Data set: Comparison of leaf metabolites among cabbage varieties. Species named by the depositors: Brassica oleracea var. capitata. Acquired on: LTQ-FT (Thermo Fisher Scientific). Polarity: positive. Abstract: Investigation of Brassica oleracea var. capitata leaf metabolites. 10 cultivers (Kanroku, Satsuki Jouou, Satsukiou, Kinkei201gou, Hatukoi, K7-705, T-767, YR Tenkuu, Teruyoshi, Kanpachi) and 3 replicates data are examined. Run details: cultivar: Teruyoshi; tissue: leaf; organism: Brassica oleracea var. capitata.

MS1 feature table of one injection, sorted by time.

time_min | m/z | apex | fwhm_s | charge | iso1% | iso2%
14.08 | 489.159 | 1.6e4 | 11 | - | - | -
14.08 | 1119.648 | 6.8e3 | 27 | - | - | -
14.12 | 266.232 | 3.8e4 | 133 | - | - | -
14.12 | 519.170 | 1.5e4 | 22 | - | - | -
14.12 | 172.133 | 7.6e3 | 18 | - | - | -
14.12 | 376.020 | 5.1e3 | 16 | - | - | -
14.15 | 539.624 | 1.0e4 | 20 | - | - | -
14.18 | 489.160 | 3.4e4 | 9 | - | - | -
14.23 | 337.159 | 1.5e4 | 11 | - | - | -
14.23 | 198.185 | 1.1e4 | 17 | - | - | -
14.23 | 359.746 | 8.5e3 | 34 | - | - | -
14.23 | 834.405 | 6.8e3 | 11 | - | - | -
14.23 | 811.440 | 5.4e3 | 31 | - | - | -
14.23 | 551.331 | 4.5e3 | 15 | - | - | -
14.26 | 249.206 | 1.6e4 | 25 | - | - | -
14.26 | 541.280 | 1.6e4 | 29 | - | - | -
14.26 | 382.029 | 1.3e4 | 57 | - | - | -
14.26 | 236.180 | 9.2e3 | 28 | - | - | -
14.26 | 274.006 | 9.1e3 | 15 | - | - | -
14.26 | 1140.653 | 8.2e3 | 9 | - | - | -
14.26 | 1104.706 | 6.9e3 | 31 | - | - | -
14.26 | 470.343 | 4.4e3 | 38 | - | - | -
14.30 | 378.043 | 1.2e4 | 103 | - | - | -
14.30 | 812.419 | 1.2e4 | 19 | - | - | -
14.30 | 324.207 | 8.0e3 | 21 | - | - | -
14.30 | 610.305 | 7.3e3 | 64 | - | - | -
14.33 | 320.134 | 3.4e4 | 14 | - | - | -
14.33 | 818.412 | 1.6e4 | 57 | - | - | -
14.33 | 195.087 | 1.1e4 | 45 | - | - | -
14.33 | 249.201 | 5.5e3 | 14 | - | - | -
14.36 | 236.184 | 4.0e4 | 58 | - | - | -
14.36 | 474.106 | 3.7e4 | 9 | - | - | -
14.36 | 413.198 | 1.1e4 | 14 | - | - | -
14.36 | 607.264 | 9.9e3 | 12 | - | - | -
14.36 | 540.593 | 6.1e3 | 66 | - | - | -
14.39 | 551.852 | 1.3e4 | 113 | - | - | -
14.39 | 308.000 | 1.2e4 | 17 | - | - | -
14.39 | 811.903 | 9.5e3 | 39 | - | - | -
14.42 | 428.191 | 1.8e4 | 12 | - | - | -
14.42 | 309.997 | 8.5e3 | 15 | - | - | -
14.42 | 337.153 | 6.2e3 | 19 | - | - | -
14.47 | 810.436 | 1.6e4 | 288 | - | - | -
14.47 | 379.029 | 9.4e3 | 39 | - | - | -
14.49 | 412.192 | 3.7e4 | 11 | - | - | -
14.49 | 412.185 | 2.8e4 | 9 | - | - | -
14.49 | 611.262 | 5.3e3 | 34 | - | - | -
14.52 | 146.062 | 1.2e4 | 18 | - | - | -
14.54 | 811.918 | 3.1e4 | 106 | - | - | -
14.54 | 1124.680 | 2.9e4 | 27 | - | - | -
14.54 | 163.088 | 1.8e4 | 22 | - | - | -
14.54 | 810.937 | 1.3e4 | 28 | - | - | -
14.59 | 754.336 | 3.1e4 | 10 | - | - | -
14.59 | 380.236 | 3.0e4 | 18 | - | - | -
14.59 | 308.146 | 2.5e4 | 9 | - | - | -
14.59 | 521.094 | 2.1e4 | 10 | - | - | -
14.59 | 523.090 | 1.3e4 | 14 | - | - | -
14.59 | 191.119 | 1.3e4 | 16 | - | - | -
14.59 | 811.877 | 8.7e3 | 71 | - | - | -
14.64 | 191.122 | 2.4e4 | 5 | - | - | -
14.64 | 380.040 | 6.1e3 | 18 | - | - | -
14.66 | 1266.772 | 3.9e4 | 10 | 1 | 65 | -
14.66 | 576.131 | 3.1e4 | 12 | - | - | -
14.66 | 1495.775 | 2.4e4 | 22 | - | - | -
14.66 | 726.359 | 2.3e4 | 10 | - | - | -
14.72 | 207.114 | 3.6e4 | 10 | - | - | -
14.72 | 223.523 | 1.3e4 | 13 | - | - | -
14.75 | 811.376 | 1.8e4 | 307 | - | - | -
14.75 | 609.233 | 8.2e3 | 13 | - | - | -
14.78 | 249.206 | 1.6e4 | 36 | - | - | -
14.78 | 294.263 | 1.1e4 | 16 | - | - | -
14.83 | 324.207 | 1.2e4 | 16 | - | - | -
14.86 | 482.089 | 4.0e4 | 10 | - | - | -
14.86 | 308.000 | 1.2e4 | 12 | - | - | -
14.86 | 143.118 | 1.0e4 | 31 | - | - | -
14.89 | 539.622 | 1.3e4 | 16 | - | - | -
14.89 | 540.604 | 8.8e3 | 61 | - | - | -
14.92 | 319.140 | 1.7e4 | 7 | - | - | -
14.92 | 224.185 | 1.5e4 | 18 | - | - | -
14.92 | 429.120 | 7.5e3 | 7 | - | - | -
14.92 | 1102.625 | 7.2e3 | 12 | - | - | -
14.95 | 274.006 | 9.1e3 | 28 | - | - | -
14.98 | 381.035 | 2.2e4 | 17 | - | - | -
14.98 | 198.185 | 1.2e4 | 25 | - | - | -
15.02 | 221.092 | 9.9e3 | 19 | - | - | -
15.06 | 812.418 | 1.1e4 | 58 | - | - | -
15.06 | 266.227 | 7.4e3 | 53 | - | - | -
15.12 | 382.029 | 1.6e4 | 25 | - | - | -
15.12 | 224.185 | 1.5e4 | 24 | - | - | -
15.12 | 220.117 | 1.4e4 | 11 | - | - | -
15.12 | 220.114 | 1.3e4 | 16 | - | - | -
15.15 | 268.061 | 7.5e3 | 35 | - | - | -
15.17 | 378.039 | 3.1e4 | 57 | - | - | -
15.17 | 381.035 | 2.1e4 | 33 | - | - | -
15.17 | 470.356 | 2.1e4 | 34 | - | - | -
15.17 | 249.206 | 1.7e4 | 22 | - | - | -
15.17 | 294.263 | 1.6e4 | 12 | - | - | -
15.17 | 612.288 | 9.7e3 | 42 | - | - | -
15.17 | 834.406 | 7.2e3 | 14 | - | - | -
15.17 | 657.265 | 7.1e3 | 16 | - | - | -
15.17 | 810.954 | 5.8e3 | 27 | - | - | -
15.20 | 354.070 | 3.3e4 | 10 | - | - | -
15.20 | 746.234 | 1.5e4 | 12 | - | - | -
15.20 | 1125.682 | 9.5e3 | 28 | - | - | -
15.24 | 354.075 | 3.6e4 | 12 | - | - | -
15.24 | 540.946 | 3.4e4 | 71 | - | - | -
15.24 | 412.196 | 1.8e4 | 10 | - | - | -
15.24 | 195.087 | 1.1e4 | 32 | - | - | -
15.24 | 223.515 | 6.3e3 | 16 | - | - | -
15.29 | 541.281 | 1.5e4 | 38 | - | - | -
15.29 | 811.440 | 5.7e3 | 15 | - | - | -
15.32 | 506.186 | 1.4e4 | 10 | - | - | -
15.32 | 641.270 | 1.3e4 | 78 | - | - | -
15.35 | 324.206 | 1.1e4 | 28 | - | - | -
15.39 | 503.186 | 3.4e4 | 13 | - | - | -
15.39 | 198.185 | 1.2e4 | 33 | - | - | -
15.39 | 376.023 | 4.2e3 | 17 | - | - | -
15.42 | 380.037 | 1.2e4 | 30 | - | - | -
15.45 | 378.016 | 5.1e3 | 15 | - | - | -
15.45 | 379.043 | 5.0e3 | 13 | - | - | -
15.50 | 142.097 | 7.0e3 | 24 | - | - | -
15.50 | 540.594 | 6.6e3 | 45 | 3 | 80 | -
15.50 | 611.264 | 5.9e3 | 58 | - | - | -
15.53 | 274.006 | 9.6e3 | 19 | - | - | -
15.53 | 469.339 | 6.8e3 | 41 | - | - | -
15.57 | 1146.752 | 2.3e4 | 83 | - | - | -
15.57 | 541.281 | 1.3e4 | 31 | - | - | -
15.57 | 762.196 | 1.2e4 | 8 | - | - | -
15.60 | 158.081 | 1.2e4 | 13 | - | - | -
15.60 | 308.000 | 1.2e4 | 91 | - | - | -
15.60 | 359.751 | 1.0e4 | 22 | - | - | -
15.60 | 215.848 | 7.4e3 | 10 | - | - | -
15.60 | 1148.760 | 6.9e3 | 11 | - | - | -
15.64 | 199.108 | 1.1e4 | 9 | - | - | -
15.67 | 442.207 | 1.9e4 | 10 | - | - | -
15.67 | 391.284 | 1.2e4 | 63 | - | - | -
15.74 | 382.029 | 1.9e4 | 42 | - | - | -
15.74 | 249.206 | 1.8e4 | 43 | - | - | -
15.74 | 510.194 | 8.3e3 | 12 | - | - | -
15.74 | 810.452 | 8.1e3 | 83 | 2 | 85 | -
15.74 | 540.593 | 5.5e3 | 8 | - | - | -
15.74 | 469.360 | 4.5e3 | 16 | - | - | -
15.77 | 610.273 | 1.6e4 | 96 | - | - | -
15.77 | 1104.704 | 7.7e3 | 58 | - | - | -
15.80 | 810.373 | 4.1e4 | 410 | 2 | 82 | -
15.80 | 1121.730 | 1.1e4 | 81 | - | - | -
15.80 | 610.295 | 1.1e4 | 22 | - | - | -
15.80 | 469.347 | 8.6e3 | 65 | 1 | 45 | -
15.80 | 199.029 | 8.1e3 | 10 | - | - | -
15.84 | 811.919 | 2.8e4 | 100 | - | - | -
15.84 | 381.035 | 2.1e4 | 23 | - | - | -
15.84 | 224.185 | 1.5e4 | 8 | - | - | -
15.84 | 207.159 | 9.3e3 | 17 | - | - | -
15.84 | 143.118 | 7.9e3 | 34 | - | - | -
15.90 | 810.937 | 1.1e4 | 110 | - | - | -
15.90 | 1140.654 | 8.2e3 | 20 | - | - | -
15.90 | 378.018 | 4.5e3 | 26 | - | - | -
15.95 | 256.175 | 3.6e4 | 7 | - | - | -
15.99 | 812.419 | 8.3e3 | 16 | - | - | -
15.99 | 223.516 | 6.5e3 | 23 | - | - | -
15.99 | 1148.759 | 6.3e3 | 16 | - | - | -
15.99 | 551.331 | 4.2e3 | 17 | - | - | -
16.02 | 324.207 | 8.0e3 | 25 | - | - | -
16.02 | 834.408 | 5.2e3 | 9 | - | - | -
16.06 | 541.281 | 1.2e4 | 11 | - | - | -
16.06 | 540.604 | 8.8e3 | 30 | - | - | -
16.06 | 810.954 | 5.8e3 | 37 | - | - | -
16.09 | 309.997 | 1.2e4 | 90 | - | - | -
16.13 | 342.104 | 2.5e4 | 9 | - | - | -
16.13 | 324.093 | 1.1e4 | 11 | - | - | -
16.13 | 223.517 | 9.5e3 | 60 | - | - | -
16.18 | 376.020 | 7.4e3 | 47 | - | - | -
16.18 | 559.341 | 6.6e3 | 18 | - | - | -
16.21 | 381.035 | 2.5e4 | 22 | - | - | -
16.21 | 1147.756 | 1.9e4 | 63 | - | - | -
16.21 | 1119.648 | 1.1e4 | 60 | - | - | -
16.21 | 199.029 | 9.0e3 | 43 | - | - | -
16.25 | 610.210 | 1.5e4 | 70 | - | - | -
16.25 | 235.173 | 5.6e3 | 30 | - | - | -
16.25 | 249.201 | 5.1e3 | 24 | - | - | -
16.28 | 810.899 | 4.0e4 | 166 | - | - | -
16.28 | 539.624 | 9.6e3 | 20 | - | - | -
16.28 | 379.043 | 7.0e3 | 17 | - | - | -
16.28 | 811.439 | 6.4e3 | 45 | - | - | -
16.32 | 252.217 | 5.3e3 | 13 | - | - | -
16.32 | 609.234 | 4.4e3 | 13 | - | - | -
16.35 | 382.029 | 1.8e4 | 17 | - | - | -
16.35 | 380.022 | 1.6e4 | 158 | - | - | -
16.35 | 818.394 | 7.9e3 | 19 | - | - | -
16.40 | 797.138 | 3.7e4 | 7 | - | - | -
16.40 | 551.853 | 2.0e4 | 54 | - | - | -
16.40 | 541.280 | 1.5e4 | 23 | - | - | -
16.40 | 266.231 | 1.3e4 | 92 | - | - | -
16.44 | 469.339 | 7.2e3 | 27 | - | - | -
16.47 | 378.039 | 3.7e4 | 79 | - | - | -
16.47 | 381.035 | 2.0e4 | 11 | - | - | -
16.47 | 834.408 | 8.1e3 | 11 | - | - | -
16.47 | 143.118 | 6.9e3 | 19 | - | - | -
16.47 | 274.006 | 5.3e3 | 41 | - | - | -
16.50 | 372.126 | 2.0e4 | 14 | - | - | -
16.50 | 640.286 | 7.0e3 | 11 | - | - | -
16.53 | 377.037 | 1.6e4 | 154 | - | - | -
16.53 | 249.206 | 1.5e4 | 44 | - | - | -
16.56 | 308.000 | 1.1e4 | 16 | - | - | -
16.56 | 613.211 | 8.0e3 | 18 | - | - | -
16.59 | 425.065 | 1.7e4 | 10 | - | - | -
16.59 | 733.155 | 1.7e4 | 8 | - | - | -
16.59 | 495.114 | 1.2e4 | 29 | - | - | -
16.59 | 198.185 | 1.2e4 | 33 | - | - | -
16.59 | 818.869 | 5.2e3 | 29 | - | - | -
16.64 | 963.376 | 3.3e4 | 12 | 1 | 59 | -
16.64 | 355.109 | 2.9e4 | 10 | - | - | -
16.64 | 987.462 | 2.2e4 | 12 | 2 | 136 | -
16.64 | 294.264 | 1.2e4 | 31 | - | - | -
16.64 | 372.120 | 1.0e4 | 6 | - | - | -
16.67 | 376.042 | 3.3e4 | 273 | - | - | -
16.67 | 610.295 | 1.1e4 | 12 | - | - | -
16.67 | 609.235 | 8.6e3 | 14 | - | - | -
16.67 | 493.116 | 7.0e3 | 35 | - | - | -
16.70 | 382.029 | 1.4e4 | 23 | - | - | -
16.70 | 1102.621 | 7.7e3 | 95 | - | - | -
16.70 | 376.020 | 7.3e3 | 14 | - | - | -
16.73 | 266.227 | 7.6e3 | 99 | - | - | -
16.76 | 811.918 | 2.5e4 | 36 | - | - | -
16.76 | 381.035 | 2.3e4 | 13 | - | - | -
16.76 | 199.029 | 1.2e4 | 23 | - | - | -
16.80 | 812.418 | 1.1e4 | 49 | - | - | -
16.83 | 1146.752 | 2.2e4 | 13 | 1 | 70 | -
16.83 | 224.185 | 2.1e4 | 63 | - | - | -
16.83 | 308.000 | 1.1e4 | 17 | - | - | -
16.88 | 607.265 | 7.6e3 | 23 | - | - | -
16.92 | 381.035 | 2.2e4 | 8 | - | - | -
16.92 | 249.206 | 1.5e4 | 23 | - | - | -
16.92 | 199.029 | 8.0e3 | 42 | - | - | -
16.92 | 1119.651 | 5.8e3 | 19 | 1 | 92 | -
16.95 | 327.106 | 2.0e4 | 6 | - | - | -
16.95 | 811.440 | 7.7e3 | 22 | - | - | -
16.98 | 224.185 | 1.2e4 | 11 | - | - | -
16.98 | 1125.684 | 1.1e4 | 30 | - | - | -
16.98 | 1139.652 | 1.1e4 | 17 | - | - | -
17.10 | 246.122 | 3.8e4 | 8 | - | - | -
17.10 | 266.232 | 3.5e4 | 16 | - | - | -
17.10 | 246.119 | 2.2e4 | 8 | - | - | -
17.10 | 612.208 | 2.1e4 | 34 | - | - | -
17.10 | 380.036 | 1.2e4 | 18 | - | - | -
17.10 | 810.954 | 6.8e3 | 53 | - | - | -
17.12 | 468.089 | 4.1e4 | 9 | - | - | -
17.12 | 573.201 | 2.2e4 | 5 | - | - | -
17.12 | 198.185 | 1.1e4 | 16 | - | - | -
17.15 | 379.045 | 6.5e3 | 16 | - | - | -
17.18 | 483.106 | 3.7e4 | 16 | - | - | -
17.18 | 931.128 | 2.4e4 | 16 | - | - | -
17.18 | 931.161 | 2.0e4 | 12 | - | - | -
17.18 | 1074.369 | 1.8e4 | 12 | - | - | -
17.18 | 957.108 | 1.6e4 | 12 | - | - | -
17.22 | 466.107 | 3.8e4 | 14 | 1 | 27 | 29
17.22 | 369.119 | 3.5e4 | 10 | - | - | -
17.22 | 817.195 | 2.9e4 | 10 | - | - | -
17.22 | 249.206 | 2.6e4 | 22 | - | - | -
17.22 | 817.212 | 1.2e4 | 14 | - | - | -
17.22 | 466.070 | 9.1e3 | 10 | - | - | -
17.22 | 610.296 | 7.9e3 | 25 | - | - | -
17.25 | 235.183 | 3.3e4 | 11 | - | - | -
17.25 | 449.055 | 2.1e4 | 12 | - | - | -
17.25 | 834.182 | 2.0e4 | 9 | - | - | -
17.25 | 914.135 | 1.9e4 | 10 | - | - | -
17.25 | 914.103 | 1.9e4 | 12 | - | - | -
17.25 | 198.185 | 1.8e4 | 22 | - | - | -
17.25 | 834.154 | 1.5e4 | 9 | - | - | -
17.28 | 555.053 | 3.8e4 | 16 | - | - | -
17.28 | 1034.445 | 2.8e4 | 16 | 2 | 138 | -
17.28 | 309.997 | 1.2e4 | 86 | - | - | -
17.36 | 381.035 | 2.3e4 | 27 | - | - | -
17.36 | 811.876 | 4.6e3 | 22 | - | - | -
17.39 | 382.029 | 1.9e4 | 36 | - | - | -
17.39 | 308.000 | 1.4e4 | 109 | - | - | -
17.39 | 541.280 | 1.2e4 | 20 | - | - | -
17.39 | 235.173 | 5.3e3 | 26 | - | - | -
17.46 | 266.228 | 6.9e3 | 13 | - | - | -
17.46 | 381.027 | 5.4e3 | 23 | - | - | -
17.54 | 551.351 | 2.0e4 | 24 | - | - | -
17.54 | 549.181 | 1.8e4 | 11 | - | - | -
17.54 | 469.339 | 5.7e3 | 52 | - | - | -
17.58 | 266.232 | 4.1e4 | 24 | - | - | -
17.58 | 381.035 | 2.4e4 | 11 | - | - | -
17.58 | 351.163 | 2.0e4 | 9 | - | - | -
17.58 | 377.047 | 1.0e4 | 36 | - | - | -
17.61 | 493.117 | 1.2e4 | 13 | - | - | -
17.61 | 198.185 | 9.5e3 | 11 | - | - | -
17.61 | 1123.594 | 6.4e3 | 22 | - | - | -
17.64 | 380.038 | 1.1e4 | 24 | - | - | -
17.64 | 324.207 | 9.4e3 | 24 | - | - | -
17.64 | 379.043 | 5.8e3 | 20 | - | - | -
17.67 | 235.183 | 3.9e4 | 11 | - | - | -
17.67 | 1124.680 | 3.6e4 | 79 | - | - | -
17.67 | 223.515 | 1.0e4 | 26 | - | - | -
17.67 | 195.087 | 8.7e3 | 13 | - | - | -
17.71 | 294.264 | 1.2e4 | 51 | - | - | -
17.71 | 811.902 | 1.2e4 | 26 | - | - | -
17.71 | 810.452 | 1.0e4 | 31 | - | - | -
17.76 | 876.259 | 3.3e4 | 9 | - | - | -
17.76 | 470.356 | 1.8e4 | 24 | - | - | -
17.76 | 1139.652 | 1.1e4 | 26 | - | - | -
17.76 | 1104.705 | 9.1e3 | 24 | - | - | -
17.76 | 143.118 | 7.9e3 | 46 | - | - | -
17.79 | 382.029 | 1.9e4 | 33 | - | - | -
17.83 | 224.185 | 1.7e4 | 51 | - | - | -
17.83 | 469.347 | 6.7e3 | 27 | - | - | -
17.86 | 195.087 | 9.4e3 | 13 | - | - | -
17.86 | 811.439 | 7.7e3 | 56 | - | - | -
17.90 | 1148.759 | 8.7e3 | 20 | - | - | -
17.90 | 610.305 | 8.7e3 | 41 | - | - | -
17.93 | 249.086 | 2.3e4 | 7 | - | - | -
17.93 | 531.170 | 2.3e4 | 18 | - | - | -
17.93 | 235.174 | 4.9e3 | 11 | - | - | -
17.98 | 381.035 | 2.5e4 | 35 | - | - | -
17.98 | 541.281 | 1.6e4 | 51 | - | - | -
17.98 | 199.029 | 1.2e4 | 43 | - | - | -
17.98 | 380.040 | 7.2e3 | 29 | - | - | -
18.02 | 551.351 | 2.4e4 | 35 | - | - | -
18.05 | 470.356 | 2.4e4 | 25 | - | - | -
18.05 | 641.270 | 1.4e4 | 56 | - | - | -
18.05 | 611.263 | 5.9e3 | 40 | - | - | -
18.09 | 1146.752 | 2.4e4 | 35 | 1 | 79 | -
18.09 | 657.264 | 7.9e3 | 51 | - | - | -
18.09 | 1123.595 | 6.5e3 | 24 | - | - | -
18.09 | 381.027 | 5.2e3 | 18 | - | - | -
18.12 | 811.401 | 2.4e4 | 16 | - | - | -
18.12 | 818.412 | 2.1e4 | 41 | - | - | -
18.12 | 1118.764 | 7.7e3 | 13 | - | - | -
18.16 | 610.273 | 1.7e4 | 73 | - | - | -
18.16 | 1125.682 | 1.2e4 | 22 | - | - | -
18.16 | 540.604 | 6.7e3 | 22 | - | - | -
18.16 | 1118.794 | 5.8e3 | 20 | - | - | -
18.24 | 386.041 | 4.0e4 | 9 | - | - | -
18.24 | 495.113 | 1.1e4 | 26 | - | - | -
18.27 | 610.211 | 1.4e4 | 62 | - | - | -
18.27 | 493.117 | 1.1e4 | 24 | - | - | -
18.27 | 324.207 | 1.0e4 | 100 | - | - | -
18.27 | 143.117 | 9.2e3 | 31 | - | - | -
18.30 | 406.164 | 1.2e4 | 16 | - | - | -
18.30 | 294.263 | 1.0e4 | 20 | - | - | -
18.30 | 195.087 | 9.9e3 | 20 | - | - | -
18.33 | 947.380 | 1.6e4 | 11 | - | - | -
18.36 | 355.100 | 4.1e4 | 13 | - | - | -
18.36 | 339.100 | 4.0e4 | 9 | 1 | 22 | -
18.36 | 355.094 | 2.5e4 | 9 | - | - | -
18.36 | 195.087 | 8.5e3 | 21 | - | - | -
18.38 | 381.035 | 2.3e4 | 17 | - | - | -
18.38 | 382.029 | 1.8e4 | 25 | - | - | -
18.38 | 224.185 | 1.6e4 | 30 | - | - | -
18.43 | 391.284 | 1.1e4 | 29 | - | - | -
18.43 | 380.041 | 9.0e3 | 28 | - | - | -
18.43 | 235.174 | 4.9e3 | 23 | - | - | -
18.45 | 235.165 | 4.3e3 | 13 | - | - | -
18.48 | 876.258 | 3.2e4 | 7 | - | - | -
18.48 | 344.116 | 2.1e4 | 8 | - | - | -
18.48 | 607.264 | 7.3e3 | 31 | - | - | -
18.51 | 441.099 | 3.7e4 | 11 | - | - | -
18.51 | 372.129 | 2.0e4 | 8 | - | - | -
18.53 | 406.164 | 1.4e4 | 13 | - | - | -
18.53 | 142.097 | 9.2e3 | 35 | - | - | -
18.53 | 1118.793 | 6.2e3 | 30 | - | - | -
18.56 | 387.127 | 2.6e4 | 8 | - | - | -
18.61 | 700.250 | 3.5e4 | 8 | - | - | -
18.61 | 199.029 | 1.2e4 | 17 | - | - | -
18.64 | 249.206 | 1.7e4 | 39 | - | - | -
18.71 | 400.121 | 1.4e4 | 10 | - | - | -
18.74 | 1049.451 | 2.3e4 | 13 | - | - | -
18.74 | 549.042 | 2.0e4 | 8 | - | - | -
18.74 | 382.029 | 1.7e4 | 14 | - | - | -
18.74 | 501.060 | 1.5e4 | 8 | - | - | -
18.77 | 374.144 | 2.1e4 | 9 | - | - | -
18.77 | 574.025 | 1.8e4 | 14 | - | - | -
18.80 | 381.035 | 2.2e4 | 14 | - | - | -
18.80 | 198.185 | 1.3e4 | 102 | - | - | -
18.80 | 142.097 | 8.1e3 | 21 | - | - | -
18.85 | 249.206 | 1.6e4 | 23 | - | - | -
18.88 | 195.087 | 1.2e4 | 27 | - | - | -
18.92 | 610.273 | 1.4e4 | 11 | - | - | -
18.95 | 620.269 | 4.1e4 | 8 | - | - | -
18.95 | 457.114 | 2.3e4 | 10 | - | - | -
18.95 | 224.185 | 1.7e4 | 31 | - | - | -
18.95 | 1104.704 | 8.7e3 | 36 | - | - | -
18.95 | 369.109 | 8.0e3 | 8 | - | - | -
18.95 | 377.046 | 5.7e3 | 11 | - | - | -
18.98 | 818.913 | 1.9e4 | 11 | - | - | -
18.98 | 199.029 | 1.1e4 | 32 | - | - | -
19.06 | 469.353 | 3.9e4 | 21 | - | - | -
19.06 | 332.168 | 2.9e4 | 11 | - | - | -
19.06 | 332.164 | 2.2e4 | 7 | - | - | -
19.10 | 358.095 | 3.8e4 | 9 | - | - | -
19.13 | 1121.729 | 1.1e4 | 107 | - | - | -
19.13 | 607.264 | 8.4e3 | 8 | - | - | -
19.16 | 476.227 | 3.8e4 | 8 | - | - | -
19.19 | 236.186 | 9.1e3 | 19 | - | - | -
19.19 | 818.898 | 7.9e3 | 16 | - | - | -
19.19 | 1101.735 | 6.5e3 | 30 | - | - | -
19.23 | 432.280 | 3.8e4 | 9 | - | - | -
19.23 | 811.904 | 1.3e4 | 9 | - | - | -
19.23 | 239.212 | 9.6e3 | 30 | - | - | -
